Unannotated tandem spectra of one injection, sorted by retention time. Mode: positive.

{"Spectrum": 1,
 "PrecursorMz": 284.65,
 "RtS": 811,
 "ions": [[55.0535, 45], [57.0705, 50], [69.0694, 64], [149.0194, 46], [164.9155, 54], [164.9281, 60], [201.0420, 100], [279.0879, 62], [279.0926, 60], [279.0972, 68]]}

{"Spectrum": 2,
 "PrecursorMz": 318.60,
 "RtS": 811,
 "ions": [[70.0623, 14], [98.9807, 26], [98.9863, 14], [106.0842, 13], [154.1211, 12], [180.8988, 12], [298.3102, 13], [316.3023, 21], [316.3098, 41], [316.3198, 100]]}

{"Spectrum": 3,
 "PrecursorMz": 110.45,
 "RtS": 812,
 "ions": [[55.0535, 10], [58.0643, 100], [59.0709, 23], [59.0730, 22], [62.9276, 24], [64.9265, 7], [77.0371, 9], [80.9710, 11], [80.9735, 8], [93.0420, 8]]}

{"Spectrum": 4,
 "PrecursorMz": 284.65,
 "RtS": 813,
 "ions": [[95.0856, 43], [109.0983, 50], [149.0264, 46], [164.9210, 60], [164.9246, 58], [201.0442, 99], [201.0481, 96], [279.0904, 100], [279.0998, 41], [280.0904, 40]]}

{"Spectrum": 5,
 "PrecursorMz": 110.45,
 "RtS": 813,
 "ions": [[55.0535, 9], [58.0643, 100], [59.0709, 25], [62.9276, 24], [65.0374, 9], [67.0532, 8], [77.0359, 9], [80.9710, 9], [80.9735, 11], [93.0433, 7]]}

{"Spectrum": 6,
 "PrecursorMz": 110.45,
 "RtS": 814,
 "ions": [[58.0642, 100], [59.0719, 30], [62.9286, 24], [65.0374, 9], [67.0532, 10], [77.0359, 10], [80.9710, 11], [80.9735, 11], [93.0419, 9], [93.0460, 10]]}

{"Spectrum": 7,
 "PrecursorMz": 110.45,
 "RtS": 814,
 "ions": [[55.0525, 8], [58.0642, 100], [59.0719, 23], [62.9275, 24], [64.9253, 7], [65.0385, 7], [77.0371, 8], [80.9722, 9], [93.0433, 9], [93.0460, 7]]}

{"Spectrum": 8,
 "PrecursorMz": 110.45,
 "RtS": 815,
 "ions": [[55.0535, 11], [58.0642, 100], [59.0719, 30], [62.9275, 24], [64.9253, 6], [65.0373, 6], [67.0531, 5], [77.0358, 7], [80.9722, 7], [93.0419, 8]]}

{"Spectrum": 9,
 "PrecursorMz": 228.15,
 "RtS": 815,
 "ions": [[55.0524, 100], [55.0545, 94], [58.0642, 68], [67.0520, 88], [77.0395, 69], [79.0535, 75], [81.0695, 62], [91.0526, 72], [93.0676, 69], [93.0703, 73]]}

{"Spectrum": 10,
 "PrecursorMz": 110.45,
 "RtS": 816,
 "ions": [[55.0535, 10], [58.0642, 100], [59.0719, 29], [62.9275, 31], [64.9253, 7], [65.0373, 11], [67.0531, 9], [77.0370, 8], [80.9722, 10], [93.0419, 10]]}

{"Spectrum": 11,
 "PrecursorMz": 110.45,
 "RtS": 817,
 "ions": [[55.0535, 9], [58.0642, 100], [59.0709, 22], [62.9275, 28], [65.0374, 7], [67.0544, 7], [77.0371, 10], [80.9723, 9], [93.0420, 8], [93.0460, 7]]}

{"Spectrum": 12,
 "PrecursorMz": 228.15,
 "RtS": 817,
 "ions": [[55.0515, 65], [55.0535, 88], [57.0684, 59], [77.0347, 58], [77.0396, 62], [81.0670, 54], [91.0527, 100], [93.0677, 98], [93.0717, 57], [105.0673, 59]]}

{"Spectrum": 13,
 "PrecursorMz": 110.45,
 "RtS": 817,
 "ions": [[55.0525, 12], [58.0642, 100], [59.0709, 24], [62.9275, 27], [67.0532, 10], [77.0359, 8], [77.0383, 10], [79.0536, 8], [80.9710, 10], [93.0433, 10]]}

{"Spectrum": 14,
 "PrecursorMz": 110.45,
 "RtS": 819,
 "ions": [[51.0211, 6], [55.0535, 12], [58.0642, 100], [59.0719, 21], [62.9286, 20], [65.0374, 6], [67.0520, 7], [77.0371, 9], [80.9722, 8], [93.0419, 8]]}

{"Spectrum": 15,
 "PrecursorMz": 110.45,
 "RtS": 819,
 "ions": [[55.0514, 10], [55.0535, 8], [58.0642, 100], [59.0720, 28], [62.9275, 31], [64.9265, 8], [65.0363, 9], [77.0371, 10], [80.9710, 11], [93.0433, 9]]}

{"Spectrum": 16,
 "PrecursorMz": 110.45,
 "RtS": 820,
 "ions": [[55.0525, 10], [55.0546, 9], [58.0642, 100], [59.0720, 24], [62.9287, 27], [67.0532, 9], [77.0371, 10], [80.9710, 9], [80.9735, 10], [93.0419, 9]]}

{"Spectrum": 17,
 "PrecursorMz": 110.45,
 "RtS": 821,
 "ions": [[55.0525, 9], [58.0643, 100], [59.0709, 26], [62.9275, 31], [67.0532, 8], [77.0371, 11], [79.0523, 6], [80.9697, 6], [80.9723, 9], [93.0433, 12]]}

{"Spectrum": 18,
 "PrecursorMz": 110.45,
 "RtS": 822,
 "ions": [[55.0525, 11], [58.0643, 100], [59.0720, 31], [62.9276, 21], [65.0374, 8], [67.0532, 9], [77.0359, 8], [79.0524, 7], [80.9723, 10], [93.0434, 9]]}

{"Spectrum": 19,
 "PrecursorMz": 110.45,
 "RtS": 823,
 "ions": [[55.0525, 8], [58.0643, 100], [59.0720, 26], [62.9276, 28], [67.0521, 8], [77.0371, 7], [79.0524, 6], [80.9723, 8], [93.0420, 7], [93.0447, 10]]}

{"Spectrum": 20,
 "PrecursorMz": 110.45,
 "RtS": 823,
 "ions": [[55.0515, 8], [58.0643, 100], [59.0709, 31], [59.0731, 26], [62.9276, 27], [67.0510, 10], [77.0372, 8], [79.0524, 8], [80.9711, 9], [80.9736, 9]]}

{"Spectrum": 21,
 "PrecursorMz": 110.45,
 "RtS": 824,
 "ions": [[55.0525, 11], [58.0643, 100], [59.0720, 27], [62.9287, 28], [64.9254, 7], [65.0374, 8], [67.0521, 8], [77.0372, 7], [80.9723, 12], [93.0447, 12]]}

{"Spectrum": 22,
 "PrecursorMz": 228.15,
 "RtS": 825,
 "ions": [[55.0525, 100], [57.0684, 57], [77.0347, 59], [77.0372, 83], [79.0536, 63], [81.0671, 58], [91.0514, 82], [93.0664, 75], [93.0704, 63], [121.0636, 58]]}

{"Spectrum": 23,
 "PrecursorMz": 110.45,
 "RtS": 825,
 "ions": [[55.0536, 8], [58.0643, 100], [59.0709, 24], [59.0731, 26], [62.9276, 26], [64.9265, 8], [65.0374, 9], [77.0372, 11], [80.9711, 9], [93.0434, 9]]}

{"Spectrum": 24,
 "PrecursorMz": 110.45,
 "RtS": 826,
 "ions": [[55.0535, 8], [58.0642, 100], [59.0709, 27], [62.9275, 27], [64.9253, 7], [67.0520, 8], [77.0371, 10], [79.0511, 7], [80.9723, 9], [93.0433, 11]]}

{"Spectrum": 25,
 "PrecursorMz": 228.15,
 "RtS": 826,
 "ions": [[55.0535, 100], [57.0684, 81], [67.0520, 60], [77.0383, 98], [79.0536, 72], [83.0457, 69], [91.0514, 92], [93.0650, 75], [93.0677, 85], [121.0620, 61]]}

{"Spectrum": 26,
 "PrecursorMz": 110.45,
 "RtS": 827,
 "ions": [[55.0535, 6], [58.0642, 100], [59.0720, 21], [62.9275, 20], [65.0374, 7], [67.0520, 6], [79.0511, 5], [80.9710, 7], [80.9735, 5], [93.0433, 9]]}

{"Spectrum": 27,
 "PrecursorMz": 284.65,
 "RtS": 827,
 "ions": [[164.9137, 22], [164.9210, 21], [182.1604, 60], [182.1642, 61], [201.0441, 47], [258.1344, 100], [258.1457, 30], [260.1275, 22], [279.0903, 36], [279.0950, 24]]}

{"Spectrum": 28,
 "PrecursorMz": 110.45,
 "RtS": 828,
 "ions": [[55.0525, 10], [58.0643, 100], [59.0720, 26], [62.9276, 30], [64.9254, 7], [67.0509, 8], [67.0532, 9], [77.0371, 9], [80.9723, 9], [93.0433, 11]]}

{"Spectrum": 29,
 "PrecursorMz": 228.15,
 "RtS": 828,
 "ions": [[55.0536, 85], [57.0673, 59], [57.0705, 58], [77.0359, 67], [79.0511, 58], [79.0536, 60], [91.0527, 87], [93.0691, 100], [119.0838, 60], [209.1539, 79]]}

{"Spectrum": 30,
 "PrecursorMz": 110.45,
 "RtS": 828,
 "ions": [[55.0525, 10], [58.0643, 100], [59.0720, 26], [62.9276, 25], [65.0374, 8], [67.0521, 8], [77.0359, 8], [79.0524, 7], [80.9736, 12], [93.0433, 9]]}

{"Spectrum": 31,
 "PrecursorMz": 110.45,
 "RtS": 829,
 "ions": [[55.0535, 11], [58.0642, 100], [59.0719, 27], [62.9275, 27], [64.9253, 9], [65.0374, 8], [67.0532, 11], [77.0371, 8], [80.9710, 12], [93.0419, 8]]}

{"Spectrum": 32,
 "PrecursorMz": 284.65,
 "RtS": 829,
 "ions": [[140.1152, 16], [152.1166, 9], [166.1292, 11], [182.1622, 72], [183.1621, 10], [190.0752, 10], [201.0460, 10], [258.1344, 100], [259.1345, 11], [260.1365, 27]]}

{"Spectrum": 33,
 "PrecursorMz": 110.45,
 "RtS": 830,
 "ions": [[55.0535, 9], [58.0642, 100], [59.0719, 29], [62.9275, 29], [65.0374, 8], [67.0520, 8], [77.0371, 8], [80.9710, 9], [80.9735, 8], [93.0433, 12]]}

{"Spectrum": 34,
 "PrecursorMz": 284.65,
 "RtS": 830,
 "ions": [[139.1051, 8], [140.1152, 16], [140.1185, 8], [182.1622, 80], [201.0441, 9], [258.1344, 100], [259.1322, 10], [259.1435, 9], [260.1298, 34], [260.1433, 11]]}

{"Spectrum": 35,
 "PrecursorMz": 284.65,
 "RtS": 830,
 "ions": [[139.1084, 6], [140.1169, 14], [152.1148, 6], [166.1346, 6], [182.1641, 76], [258.1343, 100], [259.1367, 8], [260.1320, 37], [260.1365, 17], [260.1455, 8]]}

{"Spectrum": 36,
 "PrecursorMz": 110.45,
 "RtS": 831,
 "ions": [[55.0535, 9], [58.0642, 100], [59.0719, 26], [62.9275, 29], [64.9253, 7], [65.0373, 9], [77.0371, 9], [79.0510, 7], [80.9722, 8], [93.0433, 9]]}

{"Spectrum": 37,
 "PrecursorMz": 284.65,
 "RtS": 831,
 "ions": [[140.1169, 14], [166.1310, 6], [182.1622, 75], [183.1621, 7], [183.1659, 6], [201.0480, 6], [258.1343, 100], [259.1367, 8], [260.1297, 26], [260.1342, 30]]}

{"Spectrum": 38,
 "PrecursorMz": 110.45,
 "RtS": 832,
 "ions": [[55.0525, 10], [58.0642, 100], [59.0719, 23], [62.9275, 29], [64.9253, 7], [77.0371, 8], [79.0536, 6], [80.9722, 9], [93.0419, 7], [93.0446, 7]]}

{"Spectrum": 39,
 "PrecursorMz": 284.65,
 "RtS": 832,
 "ions": [[140.1136, 13], [140.1169, 12], [182.1623, 100], [258.1344, 100], [258.1389, 97], [259.1345, 7], [259.1390, 9], [260.1230, 17], [260.1275, 29], [260.1320, 36]]}

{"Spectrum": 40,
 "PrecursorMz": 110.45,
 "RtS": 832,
 "ions": [[55.0525, 11], [58.0642, 100], [59.0709, 26], [59.0730, 23], [62.9275, 25], [67.0543, 9], [77.0371, 9], [80.9722, 13], [91.0527, 8], [93.0433, 10]]}

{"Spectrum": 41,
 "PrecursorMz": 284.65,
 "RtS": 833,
 "ions": [[140.1152, 15], [152.1148, 7], [152.1183, 7], [166.1292, 8], [182.1604, 75], [182.1642, 71], [258.1321, 100], [259.1345, 10], [259.1390, 9], [260.1320, 24]]}

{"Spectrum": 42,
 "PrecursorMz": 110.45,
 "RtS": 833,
 "ions": [[55.0525, 9], [58.0642, 100], [59.0719, 22], [62.9275, 24], [65.0385, 8], [67.0532, 8], [77.0371, 7], [79.0523, 7], [80.9710, 10], [93.0433, 9]]}

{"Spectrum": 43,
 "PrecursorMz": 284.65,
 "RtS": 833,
 "ions": [[73.0631, 5], [139.1051, 6], [139.1084, 6], [140.1152, 14], [152.1183, 7], [182.1641, 72], [183.1640, 5], [258.1343, 100], [259.1390, 5], [260.1342, 21]]}

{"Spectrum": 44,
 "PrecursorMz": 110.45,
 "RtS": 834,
 "ions": [[55.0535, 9], [58.0642, 100], [59.0709, 21], [62.9275, 25], [65.0374, 8], [67.0532, 7], [77.0383, 6], [80.9722, 9], [93.0433, 8], [93.0460, 6]]}

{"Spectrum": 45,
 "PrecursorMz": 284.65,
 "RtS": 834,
 "ions": [[139.1051, 6], [140.1152, 16], [152.1165, 7], [166.1292, 7], [182.1622, 88], [183.1659, 6], [201.0440, 9], [258.1343, 100], [260.1342, 26], [260.1433, 10]]}

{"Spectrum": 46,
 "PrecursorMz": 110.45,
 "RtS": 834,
 "ions": [[55.0525, 9], [58.0642, 100], [59.0719, 27], [62.9275, 26], [65.0373, 8], [67.0532, 6], [77.0358, 7], [77.0383, 8], [80.9722, 9], [93.0432, 9]]}

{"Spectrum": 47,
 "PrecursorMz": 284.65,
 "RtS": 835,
 "ions": [[140.1152, 14], [182.1641, 68], [201.0440, 8], [201.0500, 7], [258.1343, 100], [259.1389, 10], [260.1252, 17], [260.1319, 29], [260.1410, 8], [279.0925, 8]]}

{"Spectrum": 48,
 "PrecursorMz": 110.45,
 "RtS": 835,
 "ions": [[55.0535, 10], [58.0642, 100], [59.0719, 24], [62.9275, 25], [64.9253, 7], [65.0373, 8], [67.0509, 6], [79.0523, 7], [80.9722, 9], [93.0432, 10]]}

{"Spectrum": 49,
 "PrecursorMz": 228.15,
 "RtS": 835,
 "ions": [[55.0535, 100], [58.0631, 73], [77.0371, 89], [79.0523, 77], [91.0527, 99], [93.0676, 87], [93.0703, 81], [95.0841, 67], [117.0686, 62], [119.0837, 74]]}

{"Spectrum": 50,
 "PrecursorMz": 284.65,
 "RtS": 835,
 "ions": [[140.1135, 22], [182.1622, 100], [182.1679, 48], [201.0500, 10], [258.1298, 65], [258.1343, 96], [260.1229, 10], [260.1274, 23], [260.1319, 27], [260.1410, 18]]}

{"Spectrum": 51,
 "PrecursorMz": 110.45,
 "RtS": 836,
 "ions": [[55.0525, 9], [58.0642, 100], [59.0719, 24], [62.9275, 23], [62.9298, 18], [64.9253, 8], [65.0374, 9], [67.0532, 9], [80.9723, 9], [93.0433, 8]]}

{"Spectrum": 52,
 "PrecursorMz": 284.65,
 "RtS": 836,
 "ions": [[57.0684, 15], [139.1101, 12], [140.1103, 13], [140.1152, 18], [182.1604, 60], [182.1642, 100], [201.0461, 17], [258.1344, 89], [260.1320, 30], [260.1366, 26]]}

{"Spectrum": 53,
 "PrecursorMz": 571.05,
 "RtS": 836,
 "ions": [[164.9191, 30], [164.9227, 19], [567.2722, 20], [567.2789, 52], [567.2956, 100], [567.3157, 28], [568.2958, 29], [568.3025, 30], [568.3091, 43], [568.3159, 15]]}

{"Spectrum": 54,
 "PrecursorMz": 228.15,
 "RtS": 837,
 "ions": [[55.0535, 100], [57.0694, 73], [77.0359, 69], [77.0396, 80], [79.0523, 67], [91.0513, 90], [91.0540, 97], [91.0567, 71], [93.0690, 88], [93.0731, 77]]}

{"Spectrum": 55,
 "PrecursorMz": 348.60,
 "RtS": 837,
 "ions": [[98.9821, 100], [164.9154, 22], [164.9190, 25], [164.9244, 28], [202.1162, 23], [202.1202, 22], [203.0553, 22], [327.0705, 33], [327.0756, 23], [334.2357, 36]]}

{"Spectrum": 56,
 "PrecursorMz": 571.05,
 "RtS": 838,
 "ions": [[164.9136, 20], [164.9208, 36], [567.2752, 30], [567.2886, 74], [567.2952, 100], [567.3153, 38], [568.2888, 21], [568.2954, 33], [568.3055, 20], [568.3121, 16]]}

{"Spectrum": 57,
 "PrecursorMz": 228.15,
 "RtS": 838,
 "ions": [[55.0514, 70], [55.0535, 62], [77.0358, 72], [79.0535, 79], [79.0560, 54], [91.0513, 68], [91.0553, 80], [93.0662, 61], [93.0690, 100], [95.0841, 66]]}

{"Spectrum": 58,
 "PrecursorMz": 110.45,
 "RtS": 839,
 "ions": [[55.0524, 10], [58.0642, 100], [59.0708, 24], [62.9275, 29], [65.0373, 10], [67.0532, 10], [77.0370, 8], [79.0523, 8], [80.9722, 10], [93.0432, 11]]}

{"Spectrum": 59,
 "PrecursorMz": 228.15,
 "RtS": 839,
 "ions": [[55.0504, 53], [55.0535, 81], [57.0683, 64], [77.0358, 81], [79.0535, 54], [91.0526, 65], [91.0553, 57], [93.0676, 89], [93.0703, 100], [98.9821, 64]]}

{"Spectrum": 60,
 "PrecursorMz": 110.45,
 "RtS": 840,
 "ions": [[55.0525, 10], [58.0642, 100], [59.0719, 30], [62.9275, 30], [65.0373, 9], [67.0520, 10], [77.0371, 8], [79.0535, 8], [80.9710, 9], [93.0432, 11]]}

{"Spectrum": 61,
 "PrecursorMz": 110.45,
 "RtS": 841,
 "ions": [[55.0525, 8], [58.0642, 100], [59.0719, 23], [62.9275, 23], [64.9264, 6], [65.0362, 6], [67.0520, 7], [77.0371, 8], [80.9722, 8], [93.0432, 6]]}

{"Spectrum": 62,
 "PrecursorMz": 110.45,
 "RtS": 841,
 "ions": [[55.0535, 10], [58.0642, 100], [59.0720, 23], [62.9287, 22], [64.9265, 7], [67.0532, 8], [77.0383, 9], [79.0523, 7], [80.9723, 10], [93.0419, 8]]}

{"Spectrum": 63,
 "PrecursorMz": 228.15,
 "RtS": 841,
 "ions": [[55.0525, 94], [55.0546, 100], [57.0684, 70], [77.0359, 59], [77.0383, 71], [91.0514, 95], [93.0677, 95], [105.0673, 66], [121.0651, 65], [165.0508, 60]]}

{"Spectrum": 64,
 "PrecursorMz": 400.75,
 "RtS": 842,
 "ions": [[164.9210, 51], [164.9246, 36], [164.9300, 17], [269.1454, 100], [269.1570, 27], [306.8445, 20], [327.0784, 27], [327.0860, 18], [372.3447, 17], [372.3501, 24]]}

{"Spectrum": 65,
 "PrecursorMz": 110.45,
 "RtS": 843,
 "ions": [[55.0525, 10], [58.0642, 100], [59.0719, 23], [62.9275, 19], [65.0374, 6], [67.0532, 6], [77.0358, 7], [79.0523, 6], [80.9722, 8], [93.0433, 8]]}

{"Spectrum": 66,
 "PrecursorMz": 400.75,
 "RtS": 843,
 "ions": [[164.9137, 25], [164.9209, 64], [164.9281, 21], [180.8912, 21], [186.9105, 21], [269.1430, 64], [269.1476, 100], [269.1545, 48], [327.0757, 24], [372.3499, 20]]}

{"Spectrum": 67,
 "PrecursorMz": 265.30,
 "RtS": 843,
 "ions": [[57.0684, 100], [58.0279, 17], [58.0311, 8], [58.0621, 9], [88.1084, 32], [88.1124, 29], [114.0881, 11], [159.9703, 11], [256.2590, 9], [256.2635, 9]]}

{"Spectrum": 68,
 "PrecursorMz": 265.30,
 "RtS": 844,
 "ions": [[57.0684, 100], [58.0268, 19], [58.0642, 11], [58.0664, 11], [88.1098, 54], [114.0881, 12], [114.0911, 14], [159.9650, 8], [159.9704, 8], [256.2614, 9]]}

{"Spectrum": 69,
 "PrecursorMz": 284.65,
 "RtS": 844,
 "ions": [[57.0684, 100], [58.0257, 16], [88.1098, 37], [88.1138, 27], [114.0881, 14], [114.0911, 17], [201.0461, 15], [277.0655, 20], [277.0701, 18], [279.0951, 15]]}

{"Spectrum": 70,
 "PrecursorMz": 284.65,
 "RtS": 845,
 "ions": [[57.0684, 100], [57.0716, 54], [58.0268, 13], [88.1098, 43], [114.0896, 15], [161.9669, 15], [201.0421, 13], [277.0655, 24], [277.0724, 22], [277.0795, 13]]}

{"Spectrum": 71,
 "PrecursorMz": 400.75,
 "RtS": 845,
 "ions": [[80.9483, 22], [164.9174, 53], [164.9210, 75], [164.9300, 26], [180.8932, 23], [269.1454, 100], [269.1501, 51], [269.1547, 28], [327.0708, 20], [372.3474, 25]]}

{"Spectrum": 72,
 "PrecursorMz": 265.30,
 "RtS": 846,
 "ions": [[57.0694, 100], [58.0247, 8], [58.0279, 22], [88.1111, 41], [114.0881, 12], [114.0911, 13], [159.9703, 9], [159.9739, 7], [256.2612, 7], [256.3062, 6]]}

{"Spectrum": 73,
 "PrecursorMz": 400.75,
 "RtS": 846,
 "ions": [[89.0584, 20], [164.9137, 41], [164.9209, 100], [164.9281, 34], [255.2286, 20], [269.1454, 36], [269.1546, 24], [327.0732, 17], [327.0783, 20], [385.2344, 17]]}

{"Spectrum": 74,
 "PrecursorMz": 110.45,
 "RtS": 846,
 "ions": [[55.0535, 11], [58.0642, 100], [59.0719, 23], [62.9286, 24], [64.9253, 7], [65.0374, 9], [67.0532, 12], [77.0371, 8], [80.9722, 10], [93.0419, 10]]}

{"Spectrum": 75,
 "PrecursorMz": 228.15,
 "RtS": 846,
 "ions": [[55.0514, 89], [57.0684, 75], [58.0621, 56], [77.0371, 87], [79.0511, 51], [79.0548, 76], [91.0527, 77], [93.0690, 100], [121.0619, 52], [155.0672, 54]]}

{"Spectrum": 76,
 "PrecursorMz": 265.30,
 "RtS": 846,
 "ions": [[57.0694, 100], [58.0279, 16], [88.1111, 39], [114.0866, 9], [114.0896, 9], [159.9668, 6], [159.9721, 5], [256.2612, 8], [256.2950, 6], [256.3017, 6]]}

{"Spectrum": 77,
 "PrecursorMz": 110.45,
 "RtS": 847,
 "ions": [[55.0525, 11], [58.0642, 100], [59.0719, 30], [62.9275, 29], [64.9242, 7], [65.0374, 8], [67.0543, 7], [77.0359, 8], [80.9722, 11], [93.0460, 9]]}

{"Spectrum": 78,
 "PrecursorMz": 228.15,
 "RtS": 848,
 "ions": [[55.0525, 100], [57.0673, 54], [77.0371, 77], [79.0536, 70], [91.0527, 96], [93.0690, 88], [95.0828, 63], [121.0635, 58], [165.0508, 55], [207.0295, 69]]}

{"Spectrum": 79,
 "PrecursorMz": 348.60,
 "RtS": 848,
 "ions": [[73.0439, 30], [98.9807, 49], [98.9835, 60], [164.9209, 36], [203.0494, 31], [203.0534, 32], [210.1029, 60], [210.1090, 100], [255.2286, 38], [327.0834, 32]]}

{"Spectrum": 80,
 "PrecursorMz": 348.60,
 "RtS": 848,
 "ions": [[98.9808, 49], [164.9210, 32], [164.9246, 36], [192.0993, 32], [203.0516, 37], [210.1071, 100], [327.0811, 41], [327.0887, 29], [334.2336, 30], [336.2461, 28]]}

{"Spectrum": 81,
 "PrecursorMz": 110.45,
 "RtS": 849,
 "ions": [[55.0536, 10], [58.0643, 100], [59.0720, 25], [62.9276, 27], [65.0374, 9], [67.0532, 10], [77.0371, 10], [79.0524, 9], [80.9723, 13], [93.0447, 9]]}

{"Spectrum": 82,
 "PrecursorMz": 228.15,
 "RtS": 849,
 "ions": [[55.0515, 83], [55.0536, 93], [57.0695, 59], [58.0643, 64], [77.0371, 74], [91.0527, 100], [93.0691, 92], [121.0651, 51], [190.9996, 54], [207.0296, 75]]}

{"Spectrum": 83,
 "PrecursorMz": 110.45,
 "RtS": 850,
 "ions": [[55.0535, 11], [58.0642, 100], [59.0719, 35], [62.9275, 34], [64.9253, 9], [65.0362, 9], [67.0543, 8], [77.0371, 11], [80.9722, 13], [93.0433, 9]]}

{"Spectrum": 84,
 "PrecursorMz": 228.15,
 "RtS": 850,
 "ions": [[55.0535, 79], [57.0684, 69], [77.0371, 100], [79.0523, 76], [91.0513, 82], [93.0663, 89], [93.0690, 81], [190.9976, 55], [207.0254, 61], [207.0295, 91]]}

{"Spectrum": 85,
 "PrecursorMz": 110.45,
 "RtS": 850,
 "ions": [[55.0525, 9], [55.0546, 8], [58.0642, 100], [59.0719, 24], [62.9286, 22], [65.0374, 8], [67.0532, 9], [80.9710, 7], [80.9735, 7], [93.0433, 7]]}

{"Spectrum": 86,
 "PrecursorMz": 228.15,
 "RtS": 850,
 "ions": [[55.0525, 71], [55.0546, 66], [67.0520, 66], [77.0383, 76], [79.0536, 66], [91.0513, 68], [91.0540, 91], [93.0676, 100], [207.0295, 97], [207.0376, 75]]}

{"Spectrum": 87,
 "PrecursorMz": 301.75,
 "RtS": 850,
 "ions": [[58.0621, 31], [58.0642, 36], [91.0527, 100], [91.0567, 44], [164.9209, 17], [212.2326, 47], [212.2367, 52], [212.2429, 44], [213.2421, 16], [281.0472, 15]]}

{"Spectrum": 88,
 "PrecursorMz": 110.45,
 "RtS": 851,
 "ions": [[55.0524, 12], [58.0642, 100], [59.0708, 23], [59.0730, 22], [62.9275, 30], [65.0373, 8], [67.0508, 7], [77.0370, 11], [80.9722, 10], [93.0432, 8]]}

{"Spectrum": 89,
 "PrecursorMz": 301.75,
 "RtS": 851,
 "ions": [[57.0673, 12], [58.0642, 32], [91.0526, 100], [92.0560, 17], [164.9190, 13], [212.2283, 24], [212.2365, 51], [212.2427, 21], [212.2467, 14], [213.2378, 17]]}

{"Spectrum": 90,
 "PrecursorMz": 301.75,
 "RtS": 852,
 "ions": [[58.0631, 33], [58.0652, 30], [91.0513, 100], [92.0560, 8], [164.9208, 10], [164.9244, 7], [212.2324, 59], [212.2467, 11], [213.2337, 11], [213.2419, 10]]}

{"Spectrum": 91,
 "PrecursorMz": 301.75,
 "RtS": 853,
 "ions": [[58.0642, 33], [69.0671, 4], [91.0527, 100], [92.0534, 8], [92.0574, 11], [164.9173, 6], [212.2265, 15], [212.2347, 68], [213.2339, 7], [213.2421, 12]]}

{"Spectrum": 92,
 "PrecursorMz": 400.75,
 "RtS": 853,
 "ions": [[142.9359, 29], [142.9393, 32], [164.9191, 78], [164.9246, 61], [164.9300, 35], [372.3500, 35], [399.1651, 48], [399.1707, 98], [399.1763, 100], [399.1903, 72]]}

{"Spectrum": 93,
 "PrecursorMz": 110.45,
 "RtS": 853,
 "ions": [[55.0535, 12], [58.0642, 100], [59.0719, 28], [62.9275, 30], [65.0362, 8], [67.0520, 9], [77.0371, 8], [79.0523, 8], [80.9723, 17], [93.0419, 10]]}

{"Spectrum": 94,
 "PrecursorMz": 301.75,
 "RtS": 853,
 "ions": [[58.0632, 40], [91.0527, 100], [92.0520, 5], [92.0561, 6], [92.0588, 6], [164.9173, 5], [212.2368, 73], [213.2359, 11], [213.2401, 12], [213.2462, 5]]}

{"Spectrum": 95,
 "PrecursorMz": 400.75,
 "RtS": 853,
 "ions": [[142.9376, 19], [164.9173, 25], [164.9210, 25], [164.9246, 31], [327.0758, 10], [327.0809, 11], [372.3473, 12], [399.1678, 32], [399.1791, 91], [399.1847, 100]]}

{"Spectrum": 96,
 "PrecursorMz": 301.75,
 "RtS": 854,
 "ions": [[58.0631, 25], [91.0527, 100], [92.0574, 5], [212.2326, 43], [212.2387, 49], [212.2428, 26], [213.2338, 5], [213.2400, 8]]}

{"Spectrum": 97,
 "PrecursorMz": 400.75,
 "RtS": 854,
 "ions": [[57.0694, 6], [142.9325, 17], [164.9173, 25], [180.8931, 8], [186.9105, 8], [306.8517, 7], [327.0783, 9], [363.3386, 8], [372.3526, 7], [399.1818, 100]]}

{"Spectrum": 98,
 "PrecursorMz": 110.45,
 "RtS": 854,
 "ions": [[55.0535, 11], [58.0642, 100], [59.0709, 31], [62.9275, 31], [64.9265, 7], [65.0362, 9], [67.0532, 9], [77.0371, 8], [80.9710, 11], [93.0433, 10]]}

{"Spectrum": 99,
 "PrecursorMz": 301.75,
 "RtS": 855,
 "ions": [[58.0642, 36], [91.0527, 100], [92.0534, 4], [92.0560, 5], [164.9173, 5], [212.2387, 56], [213.2400, 12], [213.2461, 11], [296.2891, 8], [296.2939, 6]]}

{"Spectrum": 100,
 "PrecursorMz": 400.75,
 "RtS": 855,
 "ions": [[142.9359, 12], [164.9173, 9], [318.2803, 6], [363.3279, 5], [399.1790, 100]]}

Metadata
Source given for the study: Water
Preparation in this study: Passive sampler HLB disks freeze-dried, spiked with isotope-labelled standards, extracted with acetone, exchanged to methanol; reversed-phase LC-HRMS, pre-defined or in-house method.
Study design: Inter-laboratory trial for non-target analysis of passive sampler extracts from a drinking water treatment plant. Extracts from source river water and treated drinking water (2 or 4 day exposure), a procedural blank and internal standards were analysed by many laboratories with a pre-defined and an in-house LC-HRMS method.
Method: pre-defined method, reversed-phase LC-HRMS
Material: drinking water passive sampler extract
